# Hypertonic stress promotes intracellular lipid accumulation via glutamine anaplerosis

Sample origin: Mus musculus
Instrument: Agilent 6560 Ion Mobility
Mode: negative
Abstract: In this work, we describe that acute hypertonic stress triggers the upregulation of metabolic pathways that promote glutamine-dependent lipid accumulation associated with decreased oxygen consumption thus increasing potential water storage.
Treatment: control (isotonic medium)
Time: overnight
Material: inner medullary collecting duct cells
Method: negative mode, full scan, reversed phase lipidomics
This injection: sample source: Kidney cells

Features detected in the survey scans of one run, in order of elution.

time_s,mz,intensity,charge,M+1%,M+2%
690,273.0150,9.0e3,-,-,-
690,1194.9230,8.8e3,-,-,-
691,1504.0585,1.6e4,1,92,51
691,363.0084,1.3e4,-,-,-
691,469.0199,1.1e4,-,-,-
691,611.0314,1.1e4,-,-,-
691,495.0200,1.1e4,-,-,-
691,715.5101,9.7e3,-,-,-
691,304.9973,9.5e3,-,-,-
691,719.0408,9.4e3,-,-,-
691,791.5210,9.3e3,-,-,-
691,272.9966,8.4e3,-,-,-
692,660.4604,1.9e4,1,45,-
692,473.0155,1.1e4,-,-,-
692,349.0067,1.1e4,-,-,-
692,329.0050,1.0e4,-,-,-
692,271.1908,8.4e3,-,-,-
692,851.0520,8.4e3,-,-,-
693,623.5620,1.9e4,-,-,-
693,1613.0625,1.9e4,1,97,61
693,664.4189,1.7e4,-,-,-
693,511.0230,1.1e4,-,-,-
693,911.5538,1.1e4,-,-,-
693,609.0312,1.0e4,-,-,-
693,691.0378,9.9e3,-,-,-
693,244.9998,9.7e3,-,-,-
694,694.4312,1.5e4,-,-,-
694,579.0276,1.2e4,-,-,-
694,247.0006,1.1e4,-,-,-
694,345.0080,1.1e4,-,-,-
694,565.0266,1.0e4,-,-,-
694,693.4694,1.0e4,-,-,-
694,409.0115,9.8e3,-,-,-
694,303.0029,9.0e3,-,-,-
694,889.0555,8.2e3,-,-,-
694,919.0570,7.8e3,-,-,-
695,951.5205,2.1e4,1,53,-
695,433.0138,1.3e4,-,-,-
695,623.0323,1.2e4,-,-,-
695,371.0096,1.1e4,-,-,-
695,367.0084,1.1e4,-,-,-
695,417.0126,1.1e4,-,-,-
695,285.0003,1.1e4,-,-,-
695,627.0315,1.1e4,-,-,-
695,575.0281,1.0e4,-,-,-
695,305.0041,1.0e4,-,-,-
695,705.0393,9.7e3,-,-,-
695,631.0305,9.6e3,-,-,-
695,327.0075,8.4e3,-,-,-
695,240.9915,7.7e3,-,-,-
696,513.0206,1.2e4,-,-,-
696,519.0231,1.2e4,-,-,-
696,491.0192,1.1e4,-,-,-
696,317.0029,1.1e4,-,-,-
696,467.0166,1.1e4,-,-,-
696,389.0101,1.1e4,-,-,-
696,679.5844,1.0e4,-,-,-
696,539.0242,1.0e4,-,-,-
696,741.0423,1.0e4,-,-,-
696,901.5106,7.8e3,-,-,-
697,339.3267,2.1e4,-,-,-
697,381.0071,1.2e4,-,-,-
697,445.0161,1.1e4,-,-,-
697,619.0310,1.1e4,-,-,-
697,677.0354,9.9e3,-,-,-
697,799.0492,9.8e3,-,-,-
697,805.0478,9.4e3,-,-,-
697,817.0501,9.0e3,-,-,-
697,690.4348,7.9e3,-,-,-
698,192.9909,1.3e4,-,-,-
698,497.0213,1.2e4,-,-,-
698,581.0258,1.2e4,-,-,-
698,479.0207,1.1e4,-,-,-
698,573.0292,1.0e4,-,-,-
698,589.0304,1.0e4,-,-,-
698,252.9908,8.3e3,-,-,-
699,359.0040,1.1e4,-,-,-
699,557.0264,1.1e4,-,-,-
699,629.0326,9.7e3,-,-,-
699,681.0361,9.5e3,-,-,-
700,726.5300,1.6e4,1,48,-
700,365.0109,1.2e4,-,-,-
700,639.0352,1.1e4,-,-,-
700,501.0209,1.1e4,-,-,-
700,507.0216,1.0e4,-,-,-
700,725.0409,9.8e3,-,-,-
700,779.0464,9.8e3,-,-,-
700,781.0464,9.8e3,-,-,-
700,795.0465,9.1e3,-,-,-
700,837.0513,9.1e3,-,-,-
700,829.0509,9.0e3,-,-,-
700,797.0482,8.8e3,-,-,-
700,895.0574,8.6e3,-,-,-
701,619.5664,2.0e4,1,46,-
701,714.5059,2.0e4,-,-,-
701,621.5778,1.5e4,-,-,-
701,551.5312,1.3e4,-,-,-
701,577.0271,1.2e4,-,-,-
701,867.5365,1.1e4,-,-,-
701,755.0440,9.9e3,-,-,-
701,900.5767,9.9e3,-,-,-
701,649.0341,9.5e3,-,-,-
701,823.0495,8.8e3,-,-,-
701,843.0516,8.5e3,-,-,-
701,923.0580,7.9e3,-,-,-
702,1475.0339,2.4e4,1,102,50
702,645.0319,1.1e4,-,-,-
702,591.0304,1.0e4,-,-,-
702,749.0440,1.0e4,-,-,-
702,429.0148,1.0e4,-,-,-
702,711.0385,1.0e4,-,-,-
702,264.9911,9.8e3,-,-,-
702,667.0366,9.6e3,-,-,-
702,731.0418,9.3e3,-,-,-
702,1449.0233,8.9e3,1,111,-
702,624.5648,8.0e3,-,-,-
702,907.0575,7.9e3,-,-,-
703,1492.0134,2.3e4,1,90,46
703,357.0043,1.2e4,-,-,-
703,545.0233,1.2e4,-,-,-
703,449.0150,1.1e4,-,-,-
703,657.0357,1.0e4,-,-,-
703,751.0433,1.0e4,-,-,-
703,471.0162,1.0e4,-,-,-
703,541.0255,9.7e3,-,-,-
703,745.0421,9.0e3,-,-,-
703,816.5019,8.2e3,-,-,-
703,867.0542,8.0e3,-,-,-
704,1501.0498,1.2e4,1,80,-
704,643.0342,1.1e4,-,-,-
704,595.0273,1.1e4,-,-,-
704,669.0362,9.7e3,-,-,-
704,703.0404,9.6e3,-,-,-
704,835.0515,8.9e3,-,-,-
704,216.9916,8.5e3,-,-,-
704,857.0529,8.2e3,-,-,-
704,841.0506,8.0e3,-,-,-
705,893.5543,2.0e4,1,58,-
705,563.4695,1.4e4,-,-,-
705,455.0163,1.3e4,-,-,-
705,313.0056,1.2e4,-,-,-
705,792.5327,1.2e4,-,-,-
705,431.0124,1.2e4,-,-,-
705,477.0199,1.1e4,-,-,-
705,254.9871,1.1e4,-,-,-
705,523.0221,1.0e4,-,-,-
705,263.0025,9.8e3,-,-,-
705,655.0355,9.8e3,-,-,-
705,617.0312,9.7e3,-,-,-
705,727.0393,9.4e3,-,-,-
705,315.0058,9.3e3,-,-,-
705,713.0398,9.0e3,-,-,-
705,853.6774,8.4e3,-,-,-
705,899.0568,8.4e3,-,-,-
705,871.0541,8.3e3,-,-,-
705,229.1440,8.2e3,-,-,-
705,1094.9292,7.8e3,-,-,-
706,309.0008,1.4e4,-,-,-
706,561.0278,1.3e4,-,-,-
706,559.0274,1.1e4,-,-,-
706,242.9910,1.1e4,-,-,-
706,715.0411,1.1e4,-,-,-
706,737.0414,1.1e4,-,-,-
706,531.0212,1.1e4,-,-,-
706,675.0374,1.1e4,-,-,-
706,563.0249,1.0e4,-,-,-
706,593.0304,9.9e3,-,-,-
706,599.0284,9.8e3,-,-,-
706,503.0199,9.7e3,-,-,-
706,457.0161,9.7e3,-,-,-
706,821.0488,9.3e3,-,-,-
706,809.0478,8.9e3,-,-,-
706,244.9978,8.9e3,-,-,-
706,180.9906,8.5e3,-,-,-
706,869.0537,8.3e3,-,-,-
706,893.0561,7.9e3,-,-,-
707,373.0103,1.3e4,-,-,-
707,868.5384,1.3e4,-,-,-
707,533.0240,1.1e4,-,-,-
707,481.0159,1.1e4,-,-,-
707,801.0481,1.1e4,-,-,-
707,297.0006,1.1e4,-,-,-
707,743.0431,1.1e4,-,-,-
707,425.0129,1.0e4,-,-,-
707,499.0197,1.0e4,-,-,-
707,615.0311,1.0e4,-,-,-
707,567.0260,1.0e4,-,-,-
707,793.0475,1.0e4,-,-,-
707,587.0280,9.9e3,-,-,-
707,509.0230,9.9e3,-,-,-
707,761.0448,9.8e3,-,-,-
707,441.0131,9.6e3,-,-,-
707,459.0181,9.5e3,-,-,-
707,733.0423,9.5e3,-,-,-
707,839.0513,9.4e3,-,-,-
707,763.0453,9.2e3,-,-,-
707,553.0261,9.1e3,-,-,-
707,1144.9260,8.6e3,-,-,-
707,881.0549,8.1e3,-,-,-
707,943.0601,7.8e3,-,-,-
708,770.5137,2.0e4,-,-,-
708,413.0120,1.2e4,-,-,-
708,226.9970,1.2e4,-,-,-
708,443.0155,1.1e4,-,-,-
708,535.0228,1.1e4,-,-,-
708,551.0262,1.1e4,-,-,-
708,601.0307,1.1e4,-,-,-
708,379.0084,1.1e4,-,-,-
708,493.0214,1.0e4,-,-,-
708,317.0042,1.0e4,-,-,-
708,427.0150,1.0e4,-,-,-
708,625.0329,1.0e4,-,-,-
708,729.0423,9.9e3,-,-,-
708,475.0189,9.8e3,-,-,-
708,571.0273,9.8e3,-,-,-
708,710.4769,9.3e3,-,-,-
708,819.0489,9.2e3,-,-,-
708,815.0494,9.1e3,-,-,-
708,883.0555,8.6e3,-,-,-
708,861.0532,8.5e3,-,-,-
708,228.9908,8.0e3,-,-,-
709,204.9910,1.4e4,-,-,-
709,259.0012,1.4e4,-,-,-
709,383.0113,1.4e4,-,-,-
709,291.0053,1.3e4,-,-,-
709,817.5258,1.3e4,-,-,-
709,423.0114,1.2e4,-,-,-
709,547.0247,1.2e4,-,-,-
709,264.9951,1.1e4,-,-,-
709,447.0177,1.1e4,-,-,-
709,403.0127,1.1e4,-,-,-
709,633.0338,1.0e4,-,-,-
709,337.0023,1.0e4,-,-,-
709,485.0179,1.0e4,-,-,-
709,385.0103,1.0e4,-,-,-
709,687.0383,9.9e3,-,-,-
709,621.0331,9.9e3,-,-,-
709,411.0124,9.8e3,-,-,-
709,231.0040,9.6e3,-,-,-
709,517.0203,9.3e3,-,-,-
709,749.0443,9.3e3,-,-,-
709,885.0535,8.9e3,-,-,-
709,241.0092,8.7e3,-,-,-
709,293.0001,8.4e3,-,-,-
709,863.0544,8.4e3,-,-,-
709,243.1601,8.3e3,-,-,-
709,285.2067,8.1e3,-,-,-
709,209.0025,7.7e3,-,-,-
710,313.0783,2.1e4,-,-,-
710,165.0402,1.8e4,-,-,-
710,239.0592,1.5e4,-,-,-
710,401.0099,1.4e4,-,-,-
710,351.0072,1.3e4,-,-,-
710,399.0113,1.2e4,-,-,-
710,298.9949,1.1e4,-,-,-
710,525.0241,1.1e4,-,-,-
710,274.9992,1.1e4,-,-,-
710,333.0084,1.1e4,-,-,-
710,419.0139,1.1e4,-,-,-
710,693.0380,1.1e4,-,-,-
710,335.0037,1.0e4,-,-,-
710,673.0370,1.0e4,-,-,-
710,605.0302,1.0e4,-,-,-
710,439.0139,1.0e4,-,-,-
710,377.0094,1.0e4,-,-,-
710,489.0177,1.0e4,-,-,-
710,701.0393,1.0e4,-,-,-
710,337.0070,1.0e4,-,-,-
710,663.0343,9.9e3,-,-,-
710,671.0369,9.9e3,-,-,-
710,787.0467,9.8e3,-,-,-
710,303.0028,9.6e3,-,-,-
710,297.0022,9.6e3,-,-,-
710,769.0456,9.6e3,-,-,-
710,717.0375,9.1e3,-,-,-
710,783.0471,9.1e3,-,-,-
710,699.0395,9.0e3,-,-,-
710,947.0602,7.9e3,-,-,-
710,927.0595,7.9e3,-,-,-
711,323.0087,1.4e4,-,-,-
711,331.0012,1.3e4,-,-,-
711,355.0112,1.2e4,-,-,-
711,641.0344,1.1e4,-,-,-
711,569.0265,1.1e4,-,-,-
711,597.0291,1.1e4,-,-,-
711,661.0354,1.0e4,-,-,-
711,613.0297,1.0e4,-,-,-
711,777.0450,1.0e4,-,-,-
711,739.0426,1.0e4,-,-,-
711,757.0444,1.0e4,-,-,-
711,276.9975,9.5e3,-,-,-
711,637.0341,9.5e3,-,-,-
711,603.0318,9.5e3,-,-,-
711,771.0455,9.4e3,-,-,-
711,855.0510,8.7e3,-,-,-
711,873.0536,8.1e3,-,-,-
712,838.5623,2.1e4,1,58,-
712,339.0070,1.4e4,-,-,-
712,369.0053,1.3e4,-,-,-
712,405.0143,1.3e4,-,-,-
712,269.0010,1.3e4,-,-,-
712,361.0088,1.1e4,-,-,-
712,689.0386,1.1e4,-,-,-
712,583.0286,1.1e4,-,-,-
712,651.0343,1.1e4,-,-,-
712,683.0377,1.1e4,-,-,-
712,543.0259,1.0e4,-,-,-
712,264.9910,1.0e4,-,-,-
712,607.0318,1.0e4,-,-,-
712,343.0054,1.0e4,-,-,-
712,555.0251,9.9e3,-,-,-
712,765.0448,9.8e3,-,-,-
712,723.0406,9.7e3,-,-,-
712,724.4956,9.2e3,-,-,-
712,825.0498,9.1e3,-,-,-
712,742.5313,8.3e3,-,-,-
712,865.0540,8.1e3,-,-,-
713,839.5063,1.7e4,-,-,-
713,341.0051,1.5e4,-,-,-
713,280.9983,1.3e4,-,-,-
713,435.0136,1.1e4,-,-,-
713,721.0419,1.0e4,-,-,-
713,789.0468,1.0e4,-,-,-
713,773.0446,9.4e3,-,-,-
713,807.0480,9.1e3,-,-,-
713,853.0532,8.7e3,-,-,-
713,849.0536,8.4e3,-,-,-
713,847.0515,8.4e3,-,-,-
713,1003.0651,7.9e3,-,-,-
714,463.0173,1.0e4,-,-,-
714,753.0443,9.9e3,-,-,-
714,521.0226,9.6e3,-,-,-
714,695.0362,9.5e3,-,-,-
714,877.0555,8.1e3,-,-,-
714,909.0578,8.0e3,-,-,-
714,921.0580,7.7e3,-,-,-
715,831.0514,9.1e3,-,-,-
716,1577.0825,1.1e4,1,89,-
716,659.0348,1.0e4,-,-,-
716,644.4662,1.0e4,-,-,-
716,709.0389,9.9e3,-,-,-
716,803.0482,9.7e3,-,-,-
716,735.0436,9.4e3,-,-,-
716,813.0507,9.1e3,-,-,-
717,918.5474,2.3e4,1,58,-
717,563.5401,2.2e4,1,41,-
717,1634.1177,2.0e4,1,85,50
717,1603.0953,1.4e4,1,74,-
717,1658.1282,1.2e4,1,84,81
717,561.0261,1.0e4,-,-,-
717,875.0550,8.9e3,-,-,-
717,517.0223,8.9e3,-,-,-
717,903.0570,8.3e3,-,-,-
717,917.0583,8.1e3,-,-,-
717,1553.0805,7.9e3,-,-,-
718,785.0463,9.8e3,-,-,-
718,286.9934,9.5e3,-,-,-
718,767.0458,9.4e3,-,-,-
719,1579.0928,1.3e4,1,102,70
719,867.5463,1.0e4,-,-,-
719,911.0593,8.1e3,-,-,-
720,700.4928,1.9e4,1,52,-
720,879.0554,8.9e3,-,-,-
721,841.5219,2.1e4,-,-,-
721,637.5757,1.7e4,-,-,-
721,508.4768,1.5e4,-,-,-
721,830.5007,1.5e4,-,-,-
721,944.5627,1.2e4,-,-,-
721,778.5514,9.3e3,-,-,-
721,435.0122,9.3e3,-,-,-
721,242.9876,9.0e3,-,-,-
721,553.0239,8.6e3,-,-,-
722,845.0519,8.9e3,-,-,-
722,1607.1089,8.0e3,-,-,-
722,953.0613,7.9e3,-,-,-
723,651.5897,1.0e4,-,-,-
723,447.0159,9.6e3,-,-,-
723,646.4805,9.0e3,-,-,-
723,1548.0862,8.4e3,-,-,-
723,608.5689,7.9e3,-,-,-
724,451.0151,1.0e4,-,-,-
724,937.5436,9.6e3,-,-,-
724,768.5402,9.6e3,-,-,-
724,1529.0820,9.5e3,-,-,-
725,1572.1173,1.6e4,1,72,-
725,1570.1083,8.4e3,1,92,-
725,780.5735,8.1e3,-,-,-
726,534.4894,1.9e4,1,46,-
726,1627.1007,9.8e3,1,81,-
726,1549.0848,8.6e3,-,-,-
726,638.5800,8.2e3,-,-,-
726,1546.1015,8.1e3,1,90,-
727,1601.0856,2.4e4,1,90,-
727,1496.0866,2.3e4,1,87,46
727,1530.0793,1.9e4,1,83,49
727,1611.1057,1.7e4,1,88,58
727,835.5624,1.6e4,-,-,-
727,1504.0714,1.5e4,1,85,50
727,1276.0465,1.0e4,1,107,-
727,1514.0785,7.7e3,-,-,-
